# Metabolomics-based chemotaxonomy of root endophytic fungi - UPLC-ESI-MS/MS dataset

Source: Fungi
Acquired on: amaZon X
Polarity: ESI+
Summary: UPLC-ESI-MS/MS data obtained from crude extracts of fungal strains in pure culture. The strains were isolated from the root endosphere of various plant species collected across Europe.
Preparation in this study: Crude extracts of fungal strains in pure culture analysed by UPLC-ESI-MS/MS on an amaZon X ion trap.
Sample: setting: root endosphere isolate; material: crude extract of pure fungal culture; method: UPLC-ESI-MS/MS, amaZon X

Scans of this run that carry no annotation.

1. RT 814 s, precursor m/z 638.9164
strong (>30%): 283.133 381.988 311.093 510.805 382.818 558.275 620.454 284.086 413.100 469.919 314.960 488.928 424.868 622.334
medium (5-30%): 513.117 441.959 238.920 311.284 382.257 363.897 619.428 482.054

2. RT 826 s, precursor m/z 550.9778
strong (>30%): 298.163
medium (5-30%): 296.084 533.365 260.147 535.217 504.991 532.382 353.178 299.204 315.022 338.990
weak (<5%): 193.053 299.989 200.834 240.989 328.892

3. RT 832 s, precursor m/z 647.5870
strong (>30%): 418.991 513.164 629.303 308.942
medium (5-30%): 514.164 464.085 583.178 335.991 242.959 565.126 513.483 290.834 278.992 630.346 469.053 262.846 616.429 292.865 284.910 463.057 420.119 612.180

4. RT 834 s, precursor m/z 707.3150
strong (>30%): 626.115 626.318 625.186 705.410
medium (5-30%): 627.200 623.385 672.367 676.459 693.229 652.991 208.991 689.772 622.720 640.365 564.388 606.282 354.993 608.230 370.929 291.084 575.397 675.274

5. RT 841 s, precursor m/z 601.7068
strong (>30%): 582.392 194.897 496.085
medium (5-30%): 465.022 539.281 583.302 495.116 456.178 354.974 519.084 477.210 459.004 321.115 555.147 305.053 475.084 438.802 312.958 547.177 521.161 582.729 319.114

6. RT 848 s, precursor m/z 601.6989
strong (>30%): 567.147 321.053 282.209 440.397 518.928 583.373 324.084 296.807 439.840
medium (5-30%): 438.833 532.270 346.052 285.927 399.864 454.925
weak (<5%): 258.760 292.822

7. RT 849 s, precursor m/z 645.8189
strong (>30%): 327.960 547.056 583.368 586.397 376.897 627.128 476.146 388.991 518.084 230.866 628.428 314.115 324.991 562.084 489.241 283.115
medium (5-30%): 616.334 540.212 559.303 475.021 303.208 629.272

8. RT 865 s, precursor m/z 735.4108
strong (>30%): 654.271 653.114 501.131 502.139 653.328 520.189 519.210 655.282 385.076
medium (5-30%): 731.446 386.072 636.130 515.197 533.077 503.034 638.178 634.148 653.792 696.959 713.617 434.997 504.230

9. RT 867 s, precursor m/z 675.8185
strong (>30%): 388.965 541.225 418.955
medium (5-30%): 645.226 658.356 388.699 482.084 284.935 215.772 657.107 645.489 546.210 417.977 618.301 335.022 617.678 310.931 657.393 392.960 311.207 390.954 389.951

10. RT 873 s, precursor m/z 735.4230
strong (>30%): 227.053 503.125 733.550 470.898 655.310 501.081 718.659 653.304 358.992 460.819 675.209 526.928 690.459
medium (5-30%): 519.116 535.240 270.956 555.123 478.209 502.212 521.147 563.303 385.960

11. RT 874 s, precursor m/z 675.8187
strong (>30%): 479.022 541.164 607.135 575.053 593.898 378.928 320.116 394.960 637.053 511.081 335.248 476.990 587.213
medium (5-30%): 614.303 630.210 440.054 361.147 542.115 662.928 284.865 443.022 335.053

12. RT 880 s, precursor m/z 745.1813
strong (>30%): 664.334 663.261
medium (5-30%): 675.305 665.452 608.217 608.427 675.991 663.878 663.441 607.273 676.447 551.397 677.334 606.968
weak (<5%): 666.151 552.022 677.654 442.022 609.302

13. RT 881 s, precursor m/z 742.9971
strong (>30%): 663.334 664.334
medium (5-30%): 607.288 608.261 675.241
weak (<5%): 665.291 664.545

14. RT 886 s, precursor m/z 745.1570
strong (>30%): 663.353 664.360
medium (5-30%): 665.370 607.294
weak (<5%): 608.239 675.362

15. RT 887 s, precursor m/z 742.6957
strong (>30%): 663.351
medium (5-30%): 664.348 607.261
weak (<5%): 608.281

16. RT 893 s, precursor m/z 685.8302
strong (>30%): 603.195 561.210 600.210 584.365 217.054 403.897
medium (5-30%): 510.615 491.094 605.104 368.742 367.272 531.209 470.060 605.241 515.335 572.299 454.018 306.143
weak (<5%): 604.271

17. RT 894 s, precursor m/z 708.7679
strong (>30%): 663.371 664.321 639.454
medium (5-30%): 608.240 607.212 640.406 641.429 665.344
weak (<5%): 607.365 629.275 661.469 626.430 693.334 609.322 255.865

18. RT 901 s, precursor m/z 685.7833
strong (>30%): 428.303 617.570 602.339 667.415 617.316 602.939 388.866 282.084 515.178 642.397 602.147
medium (5-30%): 431.053 605.146 545.302 669.270 603.294 265.053 624.141 668.456
weak (<5%): 390.467

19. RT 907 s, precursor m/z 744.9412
strong (>30%): 664.334
medium (5-30%): 667.451 725.521 727.430 575.303 707.180 286.178 320.865 675.303 589.022 336.834 552.272 726.647 608.210 683.459 664.748 357.054 214.991 665.458 573.712 492.896 447.084

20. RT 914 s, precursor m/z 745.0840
strong (>30%): 664.396 665.352 599.429
medium (5-30%): 608.384 664.141 661.242 475.303 559.334 461.148 441.991 665.556 577.241 370.991 573.346 663.305 646.312 459.271 350.022 388.053 713.428 603.491 655.334

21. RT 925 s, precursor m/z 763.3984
strong (>30%): 682.347 547.229 530.247 548.158 681.173 414.103
medium (5-30%): 683.428 529.313 529.125 546.164 413.155 681.392 549.210 597.116 531.231 680.582 388.053 545.011 760.255 228.065 643.678 469.053

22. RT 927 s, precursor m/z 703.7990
strong (>30%): 569.278 388.939 418.899 682.306 660.303 673.283 685.481 419.963
medium (5-30%): 570.327 681.991 623.149 555.209 581.241 656.429 524.335 420.709 529.115 557.208 641.401 686.272 551.480 328.989

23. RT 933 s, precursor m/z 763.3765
strong (>30%): 520.272 684.212 225.022 679.709 677.398 643.420 683.772 548.146
medium (5-30%): 465.053 727.009 761.585 548.340 479.116 530.208 302.833 551.111 531.214 341.111
weak (<5%): 683.143 678.573 621.354 524.292

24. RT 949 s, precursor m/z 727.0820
strong (>30%): 681.353 682.362
medium (5-30%): 561.091 413.169 547.282 663.303 562.249 561.254
weak (<5%): 543.412 683.170 545.226 683.334 665.366 662.897 544.088 725.515 664.235 664.440 645.324

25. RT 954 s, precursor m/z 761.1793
strong (>30%): 681.359 682.313
medium (5-30%): 683.332 561.138
weak (<5%): 543.172 681.895 664.243 527.149 522.334 680.522 715.522

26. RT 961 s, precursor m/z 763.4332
strong (>30%): 682.394 681.366 657.053 717.397
medium (5-30%): 738.490 745.554 463.209 523.865 683.214 535.166 683.365
weak (<5%): 663.261

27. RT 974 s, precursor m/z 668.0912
strong (>30%): 587.345 586.297
medium (5-30%): 588.316
weak (<5%): 530.169 245.053 531.178

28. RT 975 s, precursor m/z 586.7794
strong (>30%): 530.184 474.192
medium (5-30%): 531.143 475.144 476.075
weak (<5%): 532.248 532.712

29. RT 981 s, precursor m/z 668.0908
strong (>30%): 587.369
medium (5-30%): 586.388 259.960 379.022 530.147 611.584 586.085 419.992 300.147
weak (<5%): 227.022 556.209 302.990 419.021 588.178 331.116 241.145

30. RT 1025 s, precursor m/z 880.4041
strong (>30%): 599.398 623.367 597.436 625.408 624.436
medium (5-30%): 603.406 601.511 577.440 626.353 600.375 578.337 795.086 598.325 575.422 622.377 541.388 580.773 836.491 525.334 523.491 578.590
weak (<5%): 445.178

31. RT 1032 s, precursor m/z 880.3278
strong (>30%): 597.355 623.428 625.390 599.425 601.323 624.244 598.389 600.401
medium (5-30%): 624.429 861.560 617.461 473.116 575.248 602.493 757.554 357.241 515.397 583.991 605.277 862.337 656.303 401.054

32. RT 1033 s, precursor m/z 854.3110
strong (>30%): 597.386 598.510 573.468 600.397 525.115 575.510
medium (5-30%): 577.325 513.116 598.262 835.459 833.010 828.711 531.399 599.069 444.116 771.462 573.215 489.116 792.866 837.366 323.303 772.335
